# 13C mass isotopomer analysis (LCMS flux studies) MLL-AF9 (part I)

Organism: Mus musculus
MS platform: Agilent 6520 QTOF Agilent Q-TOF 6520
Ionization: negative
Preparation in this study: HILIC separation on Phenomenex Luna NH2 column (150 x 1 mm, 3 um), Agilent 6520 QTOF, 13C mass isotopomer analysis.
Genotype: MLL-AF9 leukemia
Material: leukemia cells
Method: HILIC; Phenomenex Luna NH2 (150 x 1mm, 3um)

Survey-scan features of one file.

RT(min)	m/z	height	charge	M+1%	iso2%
8.54	677.532	1.4e3	-	-	-
8.54	423.091	1.3e3	-	-	-
8.54	192.997	1.3e3	-	-	-
8.56	117.027	1.7e3	-	-	-
8.58	186.109	2.8e3	-	-	-
8.61	387.065	1.4e3	-	-	-
8.63	288.985	1.6e3	-	-	-
8.63	820.591	1.5e3	-	-	-
8.64	465.143	2.5e3	-	-	-
8.68	957.970	2.7e3	1	26	-
8.68	181.045	2.1e3	-	-	-
8.68	406.156	1.6e3	-	-	-
8.69	119.035	2.7e3	-	-	-
8.69	849.633	2.7e3	-	-	-
8.71	657.575	3.3e3	-	-	-
8.71	796.533	2.3e3	-	-	-
8.71	864.574	2.2e3	-	-	-
8.71	244.130	2.1e3	-	-	-
8.71	329.088	1.5e3	-	-	-
8.71	186.110	1.5e3	-	-	-
8.71	248.043	1.5e3	-	-	-
8.73	327.031	3.7e3	-	-	-
8.73	599.499	3.3e3	-	-	-
8.73	225.085	1.4e3	-	-	-
8.74	399.051	3.2e3	-	-	-
8.74	605.293	1.5e3	-	-	-
8.74	853.600	1.3e3	-	-	-
8.76	713.186	1.7e3	-	-	-
8.76	289.057	1.4e3	-	-	-
8.76	331.103	1.2e3	-	-	-
8.78	313.111	2.2e3	-	-	-
8.79	788.537	1.3e3	-	-	-
8.81	205.017	5.0e3	-	-	-
8.81	600.500	2.0e3	1	33	-
8.81	190.069	1.6e3	-	-	-
8.81	829.285	1.6e3	1	70	-
8.81	152.994	1.4e3	-	-	-
8.83	598.500	2.7e3	-	-	-
8.83	582.254	1.5e3	-	-	-
8.83	661.563	1.3e3	1	68	-
8.84	728.553	2.8e3	-	-	-
8.84	171.040	2.1e3	-	-	-
8.84	366.141	1.4e3	-	-	-
8.84	515.278	1.2e3	-	-	-
8.84	546.281	1.2e3	-	-	-
8.86	437.266	3.4e3	-	-	-
8.86	864.563	2.3e3	-	-	-
8.86	767.545	1.5e3	-	-	-
8.88	510.317	2.7e3	-	-	-
8.88	218.993	2.0e3	-	-	-
8.88	365.053	1.7e3	-	-	-
8.89	629.278	1.6e3	-	-	-
8.89	544.267	1.4e3	-	-	-
8.91	517.149	1.4e3	1	40	-
8.93	401.051	1.8e3	-	-	-
8.93	544.271	1.4e3	1	44	-
8.93	197.807	1.3e3	-	-	-
8.94	131.081	1.5e3	-	-	-
8.94	655.340	1.3e3	-	-	-
8.96	890.620	2.2e3	1	36	-
8.96	302.054	2.1e3	-	-	-
8.96	174.086	1.7e3	-	-	-
8.98	522.281	3.6e3	1	31	-
8.98	189.040	2.4e3	-	-	-
8.98	466.135	1.3e3	-	-	-
8.99	365.135	4.6e3	-	-	-
8.99	190.072	1.3e3	-	-	-
9.01	538.313	1.9e3	-	-	-
9.01	329.092	1.5e3	-	-	-
9.01	445.224	1.5e3	-	-	-
9.01	677.536	1.4e3	-	-	-
9.03	172.061	2.9e3	-	-	-
9.03	160.061	2.7e3	-	-	-
9.03	401.109	1.5e3	-	-	-
9.03	820.608	1.4e3	-	-	-
9.04	808.563	1.4e3	-	-	-
9.06	660.570	2.4e3	-	-	-
9.06	254.080	1.8e3	-	-	-
9.06	661.552	1.7e3	-	-	-
9.06	762.539	1.3e3	1	63	-
9.08	321.082	1.8e3	-	-	-
9.08	144.030	1.7e3	-	-	-
9.08	406.158	1.7e3	-	-	-
9.09	782.549	2.3e3	-	-	-
9.09	130.991	1.3e3	-	-	-
9.09	330.080	1.2e3	-	-	-
9.09	715.185	1.2e3	-	-	-
9.11	520.266	3.1e3	-	-	-
9.11	711.318	2.8e3	-	-	-
9.11	767.554	1.4e3	-	-	-
9.13	501.098	4.7e3	-	-	-
9.13	322.077	4.6e3	-	-	-
9.13	364.151	1.7e3	-	-	-
9.13	718.481	1.3e3	-	-	-
9.14	659.544	4.9e3	-	-	-
9.14	805.568	4.8e3	-	-	-
9.14	212.023	4.3e3	-	-	-
9.14	645.453	1.7e3	-	-	-
9.14	580.079	1.5e3	-	-	-
9.14	696.177	1.4e3	-	-	-
9.16	840.412	2.2e3	1	32	-
9.16	126.019	2.2e3	-	-	-
9.16	199.069	1.9e3	-	-	-
9.16	157.025	1.8e3	-	-	-
9.16	395.273	1.4e3	-	-	-
9.18	219.105	3.7e3	-	-	-
9.19	660.561	2.4e3	-	-	-
9.19	497.270	1.9e3	-	-	-
9.19	890.622	1.8e3	-	-	-
9.19	217.008	1.7e3	-	-	-
9.21	647.464	3.7e3	-	-	-
9.21	748.521	2.1e3	-	-	-
9.21	331.103	1.5e3	-	-	-
9.21	702.531	1.2e3	-	-	-
9.23	203.101	3.3e3	-	-	-
9.23	772.522	3.3e3	-	-	-
9.23	502.100	2.2e3	-	-	-
9.23	913.580	2.1e3	-	-	-
9.23	819.558	1.4e3	-	-	-
9.24	675.484	2.4e3	-	-	-
9.26	271.099	1.8e3	-	-	-
9.26	288.069	1.6e3	-	-	-
9.26	214.029	1.2e3	-	-	-
9.28	829.605	2.2e3	-	-	-
9.28	330.079	1.6e3	-	-	-
9.28	152.995	1.2e3	-	-	-
9.29	321.080	1.7e3	-	-	-
9.31	130.044	3.4e3	-	-	-
9.31	251.103	1.7e3	-	-	-
9.31	199.071	1.6e3	-	-	-
9.31	400.053	1.5e3	-	-	-
9.31	697.173	1.5e3	-	-	-
9.31	677.468	1.4e3	-	-	-
9.31	545.206	1.3e3	-	-	-
9.31	767.545	1.3e3	-	-	-
9.31	699.495	1.3e3	-	-	-
9.31	633.492	1.2e3	-	-	-
9.31	914.586	1.2e3	1	41	-
9.33	846.651	3.3e3	-	-	-
9.33	674.486	1.7e3	-	-	-
9.33	872.683	1.2e3	1	57	-
9.34	229.082	1.6e3	-	-	-
9.34	789.592	1.2e3	-	-	-
9.36	637.207	4.6e3	-	-	-
9.36	850.639	1.7e3	-	-	-
9.36	820.625	1.5e3	-	-	-
9.36	300.037	1.3e3	-	-	-
9.36	323.082	1.2e3	-	-	-
9.38	327.031	4.0e3	-	-	-
9.38	874.373	2.1e3	1	54	-
9.38	406.157	1.8e3	-	-	-
9.38	599.234	1.6e3	-	-	-
9.39	465.144	3.1e3	-	-	-
9.39	701.504	1.2e3	-	-	-
9.41	806.564	4.9e3	1	48	-
9.41	343.147	1.3e3	-	-	-
9.43	747.514	4.5e3	-	-	-
9.43	773.527	1.8e3	-	-	-
9.43	523.108	1.5e3	-	-	-
9.43	755.544	1.3e3	-	-	-
9.44	134.060	2.4e3	-	-	-
9.44	773.153	1.4e3	-	-	-
9.46	276.051	1.2e3	-	-	-
9.47	847.642	5.5e3	-	-	-
9.47	445.130	2.5e3	-	-	-
9.49	178.050	5.8e3	-	-	-
9.49	744.543	2.5e3	-	-	-
9.49	133.050	2.3e3	-	-	-
9.51	503.097	2.5e3	-	-	-
9.51	326.034	2.2e3	-	-	-
9.51	230.113	2.1e3	-	-	-
9.51	869.410	1.6e3	-	-	-
9.53	285.095	2.2e3	-	-	-
9.53	115.026	1.7e3	-	-	-
9.53	191.003	1.7e3	-	-	-
9.53	545.202	1.5e3	-	-	-
9.53	331.103	1.4e3	-	-	-
9.53	339.033	1.3e3	-	-	-
9.54	329.091	1.5e3	-	-	-
9.54	517.146	1.4e3	-	-	-
9.56	95.025	3.9e3	-	-	-
9.56	70.030	3.2e3	-	-	-
9.56	171.138	1.7e3	-	-	-
9.57	509.224	2.6e3	1	29	-
9.61	767.550	1.5e3	-	-	-
9.61	515.275	1.3e3	-	-	-
9.61	309.112	1.3e3	-	-	-
9.62	689.496	2.4e3	-	-	-
9.62	998.480	1.9e3	-	-	-
9.62	230.115	1.9e3	-	-	-
9.62	160.841	1.4e3	-	-	-
9.64	765.542	4.2e3	-	-	-
9.64	164.038	3.1e3	-	-	-
9.64	571.495	1.4e3	-	-	-
9.66	189.004	4.6e3	-	-	-
9.66	868.407	3.1e3	-	-	-
9.67	695.174	2.2e3	-	-	-
9.67	330.081	1.6e3	-	-	-
9.67	676.472	1.3e3	-	-	-
9.69	466.126	1.5e3	-	-	-
